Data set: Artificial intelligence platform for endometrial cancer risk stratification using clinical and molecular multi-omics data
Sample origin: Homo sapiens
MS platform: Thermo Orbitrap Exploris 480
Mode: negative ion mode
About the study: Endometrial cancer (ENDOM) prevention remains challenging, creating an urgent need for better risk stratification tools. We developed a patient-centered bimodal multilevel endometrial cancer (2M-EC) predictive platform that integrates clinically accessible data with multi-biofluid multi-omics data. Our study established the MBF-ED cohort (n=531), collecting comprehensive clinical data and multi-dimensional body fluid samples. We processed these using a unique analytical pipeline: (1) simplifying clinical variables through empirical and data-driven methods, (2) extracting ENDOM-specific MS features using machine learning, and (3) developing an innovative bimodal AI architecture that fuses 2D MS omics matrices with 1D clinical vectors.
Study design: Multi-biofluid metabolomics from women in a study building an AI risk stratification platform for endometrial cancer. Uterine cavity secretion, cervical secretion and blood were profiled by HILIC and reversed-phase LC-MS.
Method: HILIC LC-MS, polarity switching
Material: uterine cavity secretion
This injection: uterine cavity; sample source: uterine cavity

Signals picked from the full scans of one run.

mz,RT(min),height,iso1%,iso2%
371.230,4.24,8.8e5,23,-
528.264,4.24,5.8e5,26,-
122.976,4.25,1.0e6,-,-
215.067,4.25,8.1e5,10,-
638.331,4.25,7.7e5,26,-
614.331,4.26,2.5e6,29,8
494.289,4.26,3.7e5,30,-
249.079,4.26,3.7e5,-,-
204.016,4.27,8.7e5,-,-
231.027,4.28,2.8e6,-,-
188.021,4.28,1.8e6,-,-
165.005,4.28,6.6e5,-,-
568.268,4.29,1.7e6,33,-
111.020,4.29,6.6e5,-,-
261.125,4.29,5.7e5,-,-
572.299,4.29,4.3e5,35,-
570.284,4.29,3.8e5,-,-
544.268,4.31,2.0e6,29,-
257.176,4.31,7.4e5,17,-
255.160,4.31,5.8e5,-,-
171.078,4.31,5.5e5,-,-
457.236,4.31,4.1e5,-,-
151.061,4.32,5.0e6,6,4
229.012,4.32,3.6e6,8,-
546.283,4.32,1.3e6,29,-
74.025,4.32,8.0e5,-,-
301.070,4.32,6.4e5,-,-
342.020,4.32,6.4e5,-,-
202.109,4.32,5.2e5,-,-
243.062,4.33,4.2e6,13,-
242.078,4.33,1.8e6,12,-
437.268,4.33,1.7e6,24,-
435.252,4.33,8.0e5,20,-
185.057,4.33,7.9e5,-,-
344.017,4.33,6.4e5,-,-
265.157,4.33,5.8e5,15,-
231.044,4.33,5.3e5,-,-
231.135,4.33,4.1e5,-,-
522.284,4.34,3.4e6,30,-
73.030,4.34,2.2e6,5,-
153.031,4.34,5.4e5,-,-
86.007,4.35,4.2e5,-,-
581.241,4.35,3.8e5,-,-
520.268,4.36,5.8e5,28,-
227.104,4.37,2.6e6,11,3
115.004,4.37,1.1e6,-,-
154.051,4.37,9.4e5,-,-
643.289,4.37,6.1e5,27,-
183.114,4.37,4.4e5,-,-
426.181,4.37,3.9e5,-,-
221.012,4.39,1.0e6,-,-
141.017,4.40,4.1e6,-,-
621.303,4.40,1.3e6,26,9
75.009,4.40,1.2e6,-,-
470.207,4.41,3.9e5,-,-
597.305,4.42,2.1e6,33,-
119.035,4.42,1.4e6,-,-
101.061,4.43,1.1e6,-,-
251.104,4.43,5.9e5,16,-
115.004,4.44,1.6e6,-,-
595.289,4.45,1.6e6,32,-
172.098,4.45,1.5e6,9,-
571.289,4.46,3.0e6,26,5
369.276,4.46,1.0e6,-,-
111.020,4.46,5.9e5,-,-
180.042,4.46,4.6e5,-,-
102.020,4.47,1.0e6,-,-
175.018,4.49,4.3e5,-,-
141.017,4.50,4.8e6,-,-
224.068,4.50,9.1e5,11,-
180.078,4.50,4.6e5,-,-
464.301,4.50,4.3e5,25,-
231.135,4.50,4.0e5,-,-
183.016,4.51,1.9e6,7,-
190.072,4.52,5.9e5,11,-
115.004,4.53,1.7e6,-,-
169.062,4.55,6.4e5,-,-
432.163,4.55,4.2e5,-,-
88.040,4.56,2.8e6,3,-
158.939,4.56,4.2e5,-,-
130.051,4.57,4.4e6,6,-
142.051,4.57,8.2e5,-,-
472.278,4.57,5.9e5,29,-
351.133,4.59,1.1e6,16,-
222.030,4.59,5.3e5,-,-
88.040,4.60,2.4e6,3,-
283.079,4.60,1.1e6,-,-
212.024,4.61,1.2e6,-,-
385.162,4.61,8.4e5,21,-
112.040,4.61,6.6e5,-,-
100.040,4.61,5.7e5,-,-
210.008,4.61,4.1e5,-,-
196.029,4.62,2.6e6,6,4
246.075,4.62,1.9e6,-,-
116.929,4.62,1.3e6,-,-
237.126,4.62,1.1e6,12,-
122.976,4.62,9.8e5,-,-
225.065,4.62,8.8e5,-,-
87.020,4.62,7.9e5,-,-
72.009,4.62,6.9e5,-,-
111.020,4.62,6.6e5,-,-
390.143,4.62,6.4e5,19,-
285.086,4.62,5.8e5,20,-
134.895,4.63,3.0e6,-,-
126.905,4.63,2.9e6,-,-
136.892,4.63,1.0e6,-,-
116.051,4.63,7.8e5,-,-
243.099,4.63,6.5e5,12,-
241.039,4.63,4.8e5,-,-
261.041,4.63,4.5e5,-,-
367.106,4.63,4.3e5,-,-
135.895,4.63,4.0e5,-,-
194.094,4.63,3.7e5,-,-
116.072,4.64,5.9e5,-,-
146.061,4.65,1.0e6,-,-
187.109,4.65,9.6e5,10,-
190.051,4.68,2.2e6,13,-
144.046,4.68,1.1e6,-,-
207.078,4.68,9.1e5,-,-
150.042,4.68,4.6e5,-,-
222.098,4.70,1.6e6,9,-
201.125,4.70,1.0e6,13,-
300.040,4.70,9.0e5,-,-
122.976,4.70,8.8e5,-,-
340.043,4.70,7.6e5,-,-
295.140,4.70,7.0e5,16,-
179.056,4.70,6.5e5,-,-
253.144,4.70,5.8e5,-,-
221.067,4.70,4.6e5,-,-
201.088,4.70,4.4e5,-,-
317.148,4.70,3.9e5,-,-
328.151,4.70,3.8e5,-,-
278.107,4.70,3.6e5,-,-
184.073,4.71,3.2e6,8,-
215.033,4.71,2.5e6,8,33
157.062,4.71,2.1e6,8,-
113.072,4.71,1.1e6,10,-
146.046,4.71,9.0e5,-,-
447.173,4.71,6.9e5,18,-
87.045,4.71,4.6e5,-,-
587.158,4.71,3.9e5,-,-
185.057,4.71,3.7e5,-,-
103.040,4.72,2.1e6,-,-
258.075,4.72,1.3e6,9,35
243.160,4.72,8.7e5,16,-
631.241,4.73,4.0e6,36,9
539.250,4.73,8.9e5,32,-
339.166,4.73,8.8e5,-,-
383.161,4.73,8.1e5,20,-
257.043,4.73,8.1e5,10,-
364.088,4.73,6.8e5,18,-
435.161,4.73,5.5e5,-,-
172.062,4.73,4.8e5,-,-
228.064,4.73,4.6e5,-,-
283.164,4.74,1.6e6,-,-
217.119,4.74,1.3e6,11,-
383.192,4.74,8.1e5,20,-
417.100,4.74,4.7e5,-,-
212.090,4.75,2.5e6,-,-
74.025,4.75,1.8e6,-,-
75.009,4.76,3.6e6,-,-
251.114,4.76,6.8e5,-,-
427.219,4.76,6.6e5,24,-
302.172,4.76,4.2e5,-,-
152.996,4.77,8.2e5,-,-
160.062,4.78,5.1e6,8,-
74.025,4.78,1.9e6,-,-
442.231,4.78,8.8e5,23,-
146.082,4.78,6.6e5,-,-
471.245,4.78,4.6e5,-,-
141.017,4.80,5.1e6,-,-
101.024,4.80,4.3e6,-,-
88.040,4.80,1.5e6,-,-
850.842,4.80,7.7e5,22,-
390.081,4.80,7.2e5,-,-
423.162,4.80,6.1e5,18,-
823.824,4.80,5.7e5,23,40
481.204,4.80,5.6e5,-,-
126.020,4.81,9.3e5,-,-
206.155,4.81,3.9e5,-,-
515.271,4.81,3.6e5,-,-
103.040,4.83,2.2e6,-,-
116.929,4.84,8.6e5,-,-
318.029,4.84,8.6e5,16,-
82.030,4.85,6.2e5,-,-
608.049,4.85,5.4e5,24,-
338.012,4.85,5.1e5,-,-
165.005,4.86,3.8e6,6,-
126.020,4.86,1.4e6,7,-
136.007,4.86,9.8e5,-,-
592.075,4.86,6.0e5,21,-
181.001,4.86,4.4e5,-,-
207.088,4.86,3.9e5,-,-
373.209,4.86,3.9e5,16,-
524.244,4.86,3.6e5,31,-
122.000,4.86,3.6e5,-,-
337.044,4.87,2.1e6,13,-
103.004,4.87,1.1e6,-,-
305.018,4.87,9.9e5,11,-
198.008,4.87,5.9e5,-,-
195.045,4.87,3.9e5,-,-
112.015,4.87,3.8e5,-,-
226.083,4.88,2.7e6,-,-
387.053,4.88,2.2e6,12,-
96.020,4.88,1.9e6,-,-
403.027,4.88,7.8e5,11,-
183.029,4.88,6.3e5,-,-
84.009,4.88,4.7e5,-,-
573.289,4.88,3.9e5,27,-
128.072,4.90,1.6e6,7,-
119.035,4.90,1.4e6,-,-
226.058,4.90,7.8e5,-,-
409.147,4.90,5.3e5,24,-
292.130,4.90,4.3e5,-,-
179.997,4.91,2.6e6,-,-
226.039,4.91,1.7e6,8,4
96.021,4.91,1.6e6,-,-
157.077,4.91,3.8e5,-,-
84.009,4.92,4.3e5,-,-
174.056,4.93,1.1e6,13,27
166.018,4.93,1.0e6,-,-
219.078,4.93,9.5e5,19,-
190.051,4.94,9.5e5,-,-
116.035,4.95,3.7e6,5,-
74.025,4.95,3.2e6,4,-
209.095,4.95,1.1e6,-,-
235.072,4.95,6.3e5,-,-
322.141,4.95,4.3e5,-,-
288.157,4.95,4.0e5,-,-
75.009,4.96,1.9e6,-,-
327.265,4.96,1.8e6,22,-
253.060,4.96,6.3e5,-,-
541.266,4.97,5.0e5,29,-
323.110,4.98,1.5e6,13,-
365.120,4.98,1.1e6,13,-
122.072,4.98,5.0e5,-,-
142.051,4.98,4.2e5,-,-
226.049,4.98,4.1e5,-,-
126.905,5.00,1.6e6,-,-
222.135,5.00,1.3e6,10,-
134.895,5.00,6.1e5,-,-
144.067,5.00,4.4e5,-,-
227.029,5.00,3.9e5,-,-
202.029,5.00,3.8e5,-,-
369.134,5.02,1.1e6,15,-
130.051,5.02,7.9e5,-,-
613.109,5.02,5.0e5,38,-
378.242,5.02,4.6e5,-,-
141.017,5.03,5.3e6,-,-
328.107,5.03,7.0e5,16,-
75.009,5.04,1.9e6,-,-
328.045,5.04,1.1e6,11,-
151.007,5.04,8.0e5,-,-
198.125,5.04,3.6e5,-,-
187.109,5.05,2.6e6,8,-
230.047,5.05,7.4e5,-,-
163.061,5.05,4.4e5,-,-
211.001,5.06,4.9e5,-,-
149.047,5.06,3.9e5,-,-
601.328,5.06,3.8e5,38,-
113.036,5.06,3.7e5,-,-
141.017,5.07,5.4e6,-,-
543.279,5.07,1.5e6,30,-
154.062,5.07,9.5e5,7,-
251.127,5.07,9.3e5,13,-
137.036,5.07,8.9e5,7,-
156.991,5.07,7.1e5,-,-
147.023,5.07,5.0e5,-,-
152.002,5.07,3.8e5,-,-
211.134,5.08,2.0e6,15,-
233.057,5.08,5.0e5,-,-
88.004,5.08,4.3e5,-,-
93.046,5.08,4.1e5,-,-
309.113,5.10,1.1e6,15,-
144.030,5.10,9.5e5,-,-
482.197,5.10,6.9e5,27,-
225.007,5.11,9.2e5,-,-
173.093,5.11,4.1e5,-,-
258.146,5.11,3.7e5,-,-
288.157,5.11,3.6e5,-,-
114.056,5.12,3.7e5,-,-
75.009,5.13,2.1e6,-,-
160.062,5.13,9.3e5,-,-
375.070,5.13,9.1e5,18,28
325.089,5.13,7.0e5,-,-
124.007,5.13,6.5e5,-,-
242.065,5.13,4.7e5,-,-
980.941,5.15,1.2e6,29,-
203.104,5.15,1.1e6,11,-
105.019,5.15,6.0e5,-,-
908.883,5.15,4.2e5,-,-
227.129,5.15,3.6e5,-,-
879.894,5.16,5.1e6,29,5
199.072,5.16,2.1e6,8,-
973.875,5.16,9.9e5,-,-
98.098,5.16,8.8e5,-,-
95.095,5.16,7.9e5,-,-
964.909,5.16,7.7e5,34,-
104.987,5.16,7.5e5,-,-
282.005,5.16,5.6e5,-,-
899.799,5.16,4.9e5,-,-
901.796,5.16,4.8e5,-,-
91.098,5.16,4.5e5,-,-
981.888,5.16,4.1e5,-,-
78.959,5.17,2.0e6,-,-
260.023,5.17,1.9e6,-,-
947.786,5.17,1.2e6,-,-
997.920,5.17,1.0e6,31,-
79.957,5.17,1.0e6,-,-
111.768,5.17,9.3e5,-,-
1046.919,5.17,6.0e5,27,-
983.903,5.17,5.1e5,-,-
342.229,5.17,4.8e5,-,-
937.808,5.17,4.8e5,-,-
254.067,5.19,1.2e6,-,-
275.032,5.19,1.2e6,-,-
152.996,5.19,1.1e6,-,-
105.100,5.19,1.1e6,-,-
210.077,5.19,8.6e5,-,-
418.001,5.19,8.3e5,-,-
966.923,5.19,5.5e5,-,-
349.080,5.19,3.8e5,-,-
308.099,5.20,3.0e6,13,-
74.025,5.20,1.8e6,-,-
226.039,5.20,1.7e6,6,9
227.961,5.20,1.5e6,-,-
113.024,5.20,1.5e6,-,-
129.033,5.20,7.9e5,-,-
387.108,5.20,6.6e5,-,-
245.078,5.20,3.7e5,-,-
330.040,5.21,2.6e6,15,-
271.057,5.21,2.0e6,14,-
110.985,5.21,1.3e6,-,-
128.041,5.21,1.0e6,-,-
253.047,5.21,6.4e5,-,-
521.034,5.21,5.1e5,-,-
284.114,5.21,4.2e5,-,-
125.061,5.21,3.8e5,-,-
414.199,5.21,3.6e5,-,-
124.012,5.22,2.9e6,-,-
169.051,5.22,1.8e6,9,-
341.012,5.22,1.7e6,11,-
78.959,5.22,1.4e6,-,-
874.095,5.23,2.0e6,-,-
284.947,5.23,2.0e6,12,-
75.009,5.23,1.7e6,-,-
124.015,5.23,1.3e6,-,-
999.110,5.23,1.0e6,42,44
270.029,5.23,7.2e5,-,-
183.103,5.23,7.0e5,-,-
80.965,5.23,4.8e5,-,-
123.996,5.23,4.8e5,-,-
124.020,5.23,4.8e5,-,-
750.082,5.23,4.6e5,-,-
79.956,5.23,4.3e5,-,-
266.034,5.23,4.2e5,-,-
338.012,5.23,3.6e5,-,-
211.039,5.23,3.6e5,-,-
222.052,5.24,1.6e6,11,-
751.078,5.24,5.6e5,-,-
129.056,5.24,4.9e5,-,-
1062.617,5.24,4.7e5,-,-
181.000,5.25,5.7e5,-,-
217.072,5.25,4.9e5,-,-
326.125,5.25,4.5e5,-,-
261.029,5.26,3.9e6,7,5
199.969,5.26,1.7e6,-,-
217.083,5.26,1.7e6,-,-
81.953,5.26,1.1e6,-,-
181.029,5.26,8.0e5,-,-
243.051,5.26,6.6e5,-,-
206.010,5.26,4.6e5,-,-
125.007,5.27,3.2e6,-,-
499.052,5.27,2.8e6,14,18
102.020,5.27,1.9e6,-,-
749.081,5.27,1.8e6,-,-
624.066,5.27,1.5e6,13,23
1124.124,5.27,7.1e5,90,44
106.981,5.27,6.4e5,-,-
876.092,5.27,6.4e5,-,-
165.005,5.27,5.8e5,-,-
875.097,5.27,5.7e5,-,-
103.004,5.28,2.3e6,-,-
125.004,5.28,1.4e6,-,-
80.965,5.28,6.6e5,-,-
1061.617,5.28,3.6e5,-,-
111.020,5.30,3.9e6,-,-
113.024,5.30,3.7e6,-,-
223.933,5.30,4.4e5,-,-
226.083,5.31,7.0e5,-,-
191.020,5.31,4.4e5,-,-
207.051,5.32,3.5e6,-,-
75.009,5.32,2.6e6,-,-
102.020,5.32,2.2e6,-,-
196.040,5.32,1.0e6,-,-
151.018,5.32,8.1e5,-,-
192.034,5.32,7.2e5,-,-
304.071,5.32,6.9e5,-,-
242.960,5.32,5.3e5,-,-
158.046,5.32,4.1e5,-,-
